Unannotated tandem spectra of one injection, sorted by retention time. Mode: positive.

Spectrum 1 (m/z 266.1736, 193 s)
mz,intensity
87.969,113
98.973,113
109.104,113
111.080,148
120.069,86
122.098,113
123.042,76
125.039,148
127.115,134
137.059,106
140.050,79
148.987,137
149.104,182
151.023,124
169.990,106
171.092,106
174.876,117
178.035,89
192.176,93
193.089,103
203.103,93
206.085,82
209.082,96
219.095,103
221.077,110
224.069,103
224.122,113
225.167,144
235.135,79
237.095,151
247.132,110
249.133,113
249.246,110
250.082,100
251.078,89
266.177,999

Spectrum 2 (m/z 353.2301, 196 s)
mz,intensity
101.063,21
125.020,15
125.069,15
126.059,13
139.008,24
146.066,12
152.043,21
167.068,17
169.061,12
170.032,13
171.101,13
191.001,12
195.085,15
195.984,17
201.042,12
203.075,12
205.078,13
206.157,15
211.071,12
218.144,14
224.026,15
235.092,20
237.116,13
261.029,15
262.095,13
267.046,18
273.126,15
293.101,15
294.168,12
294.240,13
297.054,12
330.204,15
337.136,16
338.062,15
351.212,103
353.232,999

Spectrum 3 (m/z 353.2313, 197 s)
mz,intensity
84.960,24
86.091,26
98.064,22
101.059,53
114.991,31
115.091,24
117.021,24
117.071,27
124.988,23
129.106,27
139.062,23
139.077,25
148.114,23
163.085,25
164.080,23
176.055,23
177.037,32
179.061,27
183.097,24
183.150,34
186.988,27
198.104,27
239.122,24
240.108,25
255.009,36
261.106,23
270.088,27
294.132,26
306.124,25
310.045,25
310.184,27
313.223,28
336.383,23
351.150,46
351.214,222
353.231,999

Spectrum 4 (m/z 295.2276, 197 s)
mz,intensity
79.056,423
86.097,305
105.073,483
119.059,373
120.080,322
121.061,381
123.084,516
127.009,406
137.034,296
144.045,339
144.087,322
148.084,432
149.105,356
153.124,364
153.955,296
159.023,305
161.137,339
166.090,296
175.003,466
176.022,305
180.055,296
183.043,457
183.973,330
208.132,313
221.164,305
226.154,322
231.216,313
235.132,347
248.989,313
259.207,322
261.044,364
277.068,313
277.177,313
277.221,999
278.213,533
295.229,609

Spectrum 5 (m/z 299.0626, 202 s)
mz,intensity
81.068,60
99.047,57
107.046,53
115.076,85
123.044,78
125.094,54
145.049,63
155.033,73
165.166,73
174.203,74
180.138,56
181.000,56
191.003,64
193.978,57
205.018,104
206.082,74
209.012,90
218.941,58
221.063,73
225.051,56
239.030,54
248.992,120
250.976,74
255.133,87
257.032,54
265.018,168
266.026,54
267.011,150
268.981,78
269.082,87
281.056,245
282.053,77
282.965,57
283.031,148
297.126,67
299.062,999

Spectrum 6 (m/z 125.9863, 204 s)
mz,intensity
80.050,75
82.027,120
83.088,88
84.960,999
97.932,53
107.058,68
108.041,58
115.934,83

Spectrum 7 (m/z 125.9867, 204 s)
mz,intensity
83.014,83
84.960,999
97.065,72
102.020,70
102.991,88
104.908,173
108.046,85
112.029,121

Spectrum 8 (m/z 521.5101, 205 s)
mz,intensity
97.070,164
137.060,353
147.116,180
167.063,172
183.156,218
191.081,168
205.135,147
208.064,143
210.077,214
227.066,160
228.909,160
229.051,168
232.174,185
262.987,151
299.130,172
302.111,147
303.041,206
323.952,164
330.122,235
330.878,151
362.740,164
376.152,168
382.658,155
386.949,168
387.193,176
442.489,344
451.488,504
451.990,290
459.175,155
465.019,172
476.734,185
489.691,180
498.487,999
498.991,189
507.490,281
518.148,185

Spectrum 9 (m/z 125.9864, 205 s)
mz,intensity
84.894,77
84.960,999
97.065,75
108.072,61
109.100,79
113.060,85

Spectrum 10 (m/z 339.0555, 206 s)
mz,intensity
80.947,80
81.069,76
86.094,93
114.100,66
123.041,103
123.081,153
125.020,78
139.039,64
143.092,91
156.078,134
161.012,74
162.000,64
169.074,153
180.059,76
183.090,138
187.938,91
191.068,66
199.078,64
200.941,76
221.121,78
225.091,66
238.112,95
240.151,66
249.158,87
263.057,93
270.108,80
276.234,68
280.087,78
298.139,70
303.184,78
309.223,72
315.126,72
319.178,68
320.138,155
337.115,124
339.052,999

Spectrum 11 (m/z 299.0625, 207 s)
mz,intensity
75.045,118
82.056,146
83.086,139
95.077,143
110.070,240
120.078,122
137.075,136
139.054,136
144.078,118
148.111,129
183.070,157
188.022,157
189.071,132
195.096,122
201.085,171
207.032,230
211.029,125
211.143,122
212.061,118
223.078,129
229.119,125
233.984,139
237.057,136
241.968,132
242.100,164
243.092,146
248.998,195
266.991,254
267.976,143
276.015,171
281.052,393
281.164,122
285.029,230
297.146,136
297.200,132
299.061,999

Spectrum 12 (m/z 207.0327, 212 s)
mz,intensity
118.998,74
133.013,101
151.024,57
162.970,70
163.969,30
164.987,85
169.034,32
178.964,71
180.980,57
189.021,44
191.002,820
192.002,170
192.999,73
196.975,85
207.033,999

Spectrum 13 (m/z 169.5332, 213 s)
mz,intensity
81.069,36
86.096,39
93.034,47
109.066,105
113.041,67
114.954,100
116.949,32
132.964,39
137.037,47
140.014,70
146.997,32
149.020,168
151.036,50
151.093,32
151.938,39
157.094,40
158.025,999
159.024,79
159.054,40
160.018,43
167.000,32
167.030,580

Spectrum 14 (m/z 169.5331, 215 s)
mz,intensity
81.038,45
82.073,51
85.029,62
86.072,48
87.957,58
88.951,55
93.073,38
96.006,59
96.079,69
97.065,54
110.064,52
116.032,45
116.971,49
123.082,71
125.073,51
125.094,49
126.046,62
127.968,40
130.982,68
132.964,72
139.088,43
140.013,231
148.001,45
149.026,91
149.044,72
150.014,74
151.040,54
151.087,74
152.039,58
157.993,43
158.025,999
159.024,169
166.014,48
166.092,58
167.032,675
168.028,101

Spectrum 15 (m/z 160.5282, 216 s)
mz,intensity
75.028,357
76.024,78
77.022,73
101.060,102
114.090,78
114.955,187
117.057,83
128.985,107
130.983,122
132.966,177
135.011,78
140.013,447
146.092,92
146.980,85
149.001,83
149.019,141
149.045,73
150.016,95
151.035,143
158.026,999
159.022,379

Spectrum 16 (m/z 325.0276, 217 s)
mz,intensity
113.096,113
114.953,354
123.043,131
130.985,311
132.961,98
137.054,178
148.993,280
173.003,91
179.068,91
188.972,180
190.947,122
190.971,100
206.981,116
216.910,98
235.135,102
246.962,98
262.995,122
263.055,118
265.142,96
279.026,102
280.023,180
280.995,122
282.987,120
285.035,134
297.032,414
297.344,120
298.029,125
299.014,145
299.034,180
303.049,107
307.184,111
314.993,96
315.042,999
316.051,365
317.024,211
323.146,207

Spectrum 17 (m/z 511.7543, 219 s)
mz,intensity
109.100,46
119.084,45
121.101,47
123.119,40
124.992,56
140.986,63
143.080,37
147.118,88
149.130,35
151.008,41
152.985,55
158.998,37
170.997,56
175.148,42
185.014,42
199.146,35
201.007,61
203.180,69
217.197,34
219.017,85
261.028,106
271.064,42
275.010,39
280.062,158
335.052,50
425.098,50
481.090,126
482.090,35
491.240,342
491.744,191
500.245,999
500.746,578
501.251,178
511.754,31

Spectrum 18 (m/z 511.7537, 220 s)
mz,intensity
89.062,245
93.062,145
123.039,195
124.004,162
134.999,158
139.009,307
148.993,153
161.137,162
169.015,178
170.998,158
173.138,149
181.050,182
181.085,170
185.010,236
200.151,153
203.177,224
218.962,145
237.998,145
245.057,158
280.066,178
281.199,153
285.112,153
293.166,149
307.081,149
322.130,149
347.072,245
357.129,203
417.064,158
481.078,216
482.100,207
482.223,187
491.239,601
491.756,294
500.250,999
500.746,924
501.197,174

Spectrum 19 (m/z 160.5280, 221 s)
mz,intensity
75.026,408
91.055,176
94.002,267
99.946,127
114.951,429
116.051,197
116.950,232
117.003,246
118.067,204
130.983,429
132.964,267
133.014,183
134.920,127
145.993,211
149.021,120
158.028,999

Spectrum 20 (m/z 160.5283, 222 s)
mz,intensity
75.028,270
82.080,39
95.087,188
118.063,107
122.021,114
123.999,156
131.981,46
133.961,89
136.064,75
141.011,156
149.043,89
150.978,100
151.022,135
151.198,142
158.025,999
159.013,57

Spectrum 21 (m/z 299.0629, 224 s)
mz,intensity
109.107,92
121.981,85
146.064,85
149.023,153
178.966,162
192.983,138
196.033,92
203.026,79
206.999,134
207.032,107
207.991,83
209.011,132
210.992,94
213.076,75
222.940,149
225.051,89
242.157,77
248.991,155
250.971,313
251.966,162
252.962,100
253.977,100
256.037,77
265.014,79
266.998,494
268.000,196
268.981,403
270.971,226
278.971,196
279.231,96
285.011,999
286.009,403
287.011,117
290.006,138
297.130,94
299.061,271

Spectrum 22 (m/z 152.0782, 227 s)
mz,intensity
95.086,400
97.074,453
97.991,533
102.047,999
109.068,453
110.010,533
112.086,466
115.006,706
115.026,640
117.043,453
118.050,613
121.075,400
123.082,360
123.092,453
124.042,426
124.095,346
125.097,373
127.015,506
128.018,333
129.051,506
131.035,453
133.008,440
133.057,680
135.088,493
136.059,546
143.078,386
144.986,559
149.055,413

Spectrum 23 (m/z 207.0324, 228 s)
mz,intensity
84.083,98
84.960,267
89.013,90
115.010,76
124.954,67
125.989,154
139.094,62
141.069,87
149.081,149
152.064,109
155.970,76
161.070,112
162.137,123
162.934,67
164.988,65
173.100,81
178.966,87
180.042,73
185.138,84
187.082,112
188.114,87
189.017,53
190.949,62
191.000,999
192.000,225
192.994,225
195.084,93
207.034,839

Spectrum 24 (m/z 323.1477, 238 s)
mz,intensity
121.100,124
123.041,140
123.078,245
130.981,271
132.068,124
134.109,124
139.003,136
149.053,121
162.101,151
166.088,189
166.968,124
166.999,132
174.109,132
211.079,132
211.101,158
212.987,158
219.050,128
219.095,170
223.076,158
226.971,140
243.092,136
266.024,124
275.050,181
279.010,136
293.096,132
296.154,136
297.036,256
299.016,124
304.094,155
305.024,128
315.038,238
319.043,173
321.147,185
321.202,147
321.242,132
323.150,999

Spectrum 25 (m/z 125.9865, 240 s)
mz,intensity
79.055,83
81.048,69
83.074,62
84.959,999
97.925,64
98.059,113
108.051,87

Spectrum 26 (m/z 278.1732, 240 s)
mz,intensity
109.062,134
117.069,111
125.063,50
139.005,97
141.038,84
143.072,121
148.994,94
155.058,131
158.975,107
160.986,74
161.123,64
165.091,80
168.005,148
172.075,107
183.097,161
194.805,191
205.040,97
205.089,114
211.091,127
217.014,151
217.040,80
218.875,90
219.111,77
221.153,111
223.029,101
225.878,37
228.170,137
233.067,101
235.090,144
236.001,101
245.223,131
253.035,117
256.092,97
278.171,999

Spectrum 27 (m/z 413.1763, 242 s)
mz,intensity
81.070,24
82.082,28
84.956,23
98.992,24
123.086,24
147.024,24
151.010,25
151.112,23
159.091,26
165.126,23
166.979,31
187.027,23
189.112,33
192.849,23
200.024,26
200.067,26
201.084,26
209.073,24
216.080,26
216.942,28
219.031,29
229.038,35
240.177,48
263.050,24
266.124,21
283.978,31
309.086,25
354.195,27
363.035,40
365.907,24
385.044,27
386.205,29
401.151,28
411.196,29
411.288,31
413.177,999

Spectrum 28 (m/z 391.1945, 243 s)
mz,intensity
133.066,6
139.021,12
147.081,9
151.021,9
153.037,7
155.015,12
165.091,13
177.038,10
179.054,12
193.069,6
195.047,18
195.084,11
210.076,7
211.079,39
223.063,8
227.073,15
303.108,12
304.108,5
318.127,15
319.132,9
335.135,26
359.167,120
360.172,29
361.168,6
374.191,104
375.192,25
391.195,999

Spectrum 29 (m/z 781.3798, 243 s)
mz,intensity
86.097,91
99.079,67
114.026,67
169.047,67
182.970,69
188.019,85
223.092,77
229.088,75
235.086,91
247.070,71
254.097,81
257.167,79
261.026,73
271.117,67
278.989,65
357.960,67
359.160,170
360.102,71
362.172,77
374.189,225
375.029,71
389.178,71
389.218,207
391.193,999
392.197,274
411.163,69
415.130,104
452.060,91
471.226,67
536.240,67
559.183,73
657.152,71
693.991,77
722.973,67
736.023,73
778.223,112

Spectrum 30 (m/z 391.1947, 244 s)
mz,intensity
139.023,13
147.079,20
149.059,17
151.020,15
155.016,13
159.085,22
161.099,15
163.053,16
165.088,15
167.018,17
169.030,14
172.980,16
176.083,22
181.029,14
195.047,21
196.052,23
203.175,19
207.033,32
211.079,74
223.063,27
225.048,22
227.079,13
232.998,36
249.108,16
279.069,16
299.063,16
310.145,13
318.126,35
319.136,27
335.129,31
359.167,192
360.171,37
374.193,194
375.192,34
389.219,28
391.195,999

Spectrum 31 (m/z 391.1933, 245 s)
mz,intensity
81.072,39
98.974,136
102.053,43
131.081,35
133.098,59
135.015,38
135.081,41
145.051,40
153.091,66
175.072,38
176.983,59
183.100,37
191.187,42
195.046,114
207.034,109
209.027,55
211.077,58
212.052,42
223.066,99
225.047,74
232.994,44
234.033,35
236.867,37
251.008,73
265.021,46
267.003,37
281.050,61
283.043,54
296.143,38
300.125,47
303.109,39
335.294,39
359.174,183
374.191,164
389.218,51
391.195,999

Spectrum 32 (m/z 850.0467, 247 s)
mz,intensity
175.988,81
210.082,62
212.918,84
221.109,57
222.053,60
227.930,70
245.939,232
262.164,57
264.132,65
265.069,81
278.957,75
317.943,60
319.929,57
343.769,64
354.976,57
361.193,73
373.138,78
425.222,71
437.199,64
448.545,59
451.954,68
461.241,76
464.191,64
488.997,100
563.069,62
563.968,127
604.133,100
617.171,57
671.896,57
675.989,145
808.003,999
808.116,59
809.005,156
823.296,70
829.749,67
850.048,292

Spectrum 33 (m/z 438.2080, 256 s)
mz,intensity
397.181,999
398.186,189
399.188,109
415.191,100
416.197,30

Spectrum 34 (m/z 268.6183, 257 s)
mz,intensity
95.083,200
101.061,257
110.075,240
123.030,200
125.022,211
134.014,194
136.060,354
137.059,371
141.054,263
145.047,234
145.975,200
149.103,183
153.091,183
166.096,274
175.101,194
179.072,474
182.113,205
183.118,348
185.021,205
193.197,188
205.094,217
207.081,194
209.097,205
211.095,297
213.162,211
225.062,348
228.014,274
229.086,251
231.093,251
234.096,217
240.769,211
243.100,999
245.081,291
252.102,360
253.075,325
255.110,491

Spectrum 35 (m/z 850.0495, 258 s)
mz,intensity
95.086,43
99.045,70
109.988,48
117.004,43
123.116,45
153.986,51
155.983,60
157.018,90
175.986,45
182.965,46
197.076,45
210.092,45
216.948,61
221.950,48
227.923,87
237.148,47
245.935,67
248.919,75
248.979,47
275.131,66
299.274,54
312.997,57
348.979,46
357.088,43
369.009,42
439.297,45
471.945,45
513.224,43
563.970,63
609.371,57
613.074,52
771.130,48
808.004,999
809.006,195
847.452,48
850.054,162

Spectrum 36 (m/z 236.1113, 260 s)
mz,intensity
99.086,57
109.011,43
123.012,33
123.046,50
125.034,33
134.062,30
139.004,65
139.957,30
143.083,40
146.060,92
147.067,83
155.072,33
159.122,32
172.979,66
178.175,37
179.052,46
179.111,32
180.049,34
190.074,35
191.005,26
191.072,28
193.087,26
193.159,34
195.089,38
197.001,35
203.132,83
212.898,32
215.002,43
219.217,34
220.076,53
224.028,35
225.042,39
229.996,31
231.050,28
231.090,37
236.111,999

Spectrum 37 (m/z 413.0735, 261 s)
mz,intensity
105.072,75
109.101,60
119.085,108
125.057,60
126.966,46
136.050,53
139.005,80
151.036,55
152.062,63
155.149,72
167.104,56
171.031,56
173.063,79
183.996,55
197.045,77
198.127,72
207.092,77
221.118,72
222.967,50
223.022,84
225.105,58
232.039,73
242.105,77
264.971,56
279.186,102
287.085,48
310.290,72
325.182,60
353.200,48
355.183,56
379.221,53
391.118,53
398.016,58
411.090,96
411.221,58
413.073,999

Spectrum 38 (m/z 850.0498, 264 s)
mz,intensity
98.036,60
133.965,67
159.021,70
160.899,57
164.958,70
165.945,67
181.090,60
227.926,90
236.980,67
245.957,57
247.932,69
248.915,80
250.924,69
319.940,112
339.935,102
376.196,60
398.211,70
430.017,69
433.927,70
446.837,75
467.683,65
475.149,67
543.888,59
560.164,60
563.958,74
569.767,60
601.138,62
628.032,57
655.978,75
675.979,130
676.023,74
808.002,999
809.008,233
810.011,72
820.159,90
850.049,164

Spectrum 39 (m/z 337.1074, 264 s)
mz,intensity
84.960,139
111.120,80
113.999,77
125.000,94
133.104,85
137.062,103
139.111,77
142.025,91
175.110,65
179.109,112
185.054,100
186.022,80
189.087,156
197.123,106
208.026,118
210.094,150
217.034,85
221.072,103
223.045,91
225.064,85
232.835,71
235.167,85
235.992,91
236.062,118
253.143,118
261.226,100
265.122,103
276.115,77
288.948,77
293.132,88
294.098,100
295.114,94
317.060,91
319.151,80
335.200,315
337.109,999

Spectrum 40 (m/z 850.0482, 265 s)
mz,intensity
90.014,62
101.061,60
112.990,95
173.995,68
183.978,82
195.111,72
197.079,110
212.917,77
215.003,68
221.125,80
238.126,62
244.927,62
245.936,346
248.917,62
251.128,60
276.971,77
285.001,67
293.022,67
309.973,73
319.933,62
320.912,75
374.064,60
411.003,83
436.932,63
451.986,62
476.519,60
503.945,72
519.314,60
527.232,60
563.107,83
631.423,82
675.967,105
710.302,72
807.994,999
808.996,273
850.047,190

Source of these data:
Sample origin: Eggerthella sinensis
MS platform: maXis
Preparation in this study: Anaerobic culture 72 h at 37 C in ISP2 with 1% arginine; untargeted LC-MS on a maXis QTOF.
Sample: setting: anaerobic, 37 C; strain: DSM16107; time: 72 h; medium: ISP2 with 1% arginine; method: maXis
Project: UCSF E lenta cultures of 30 isolates
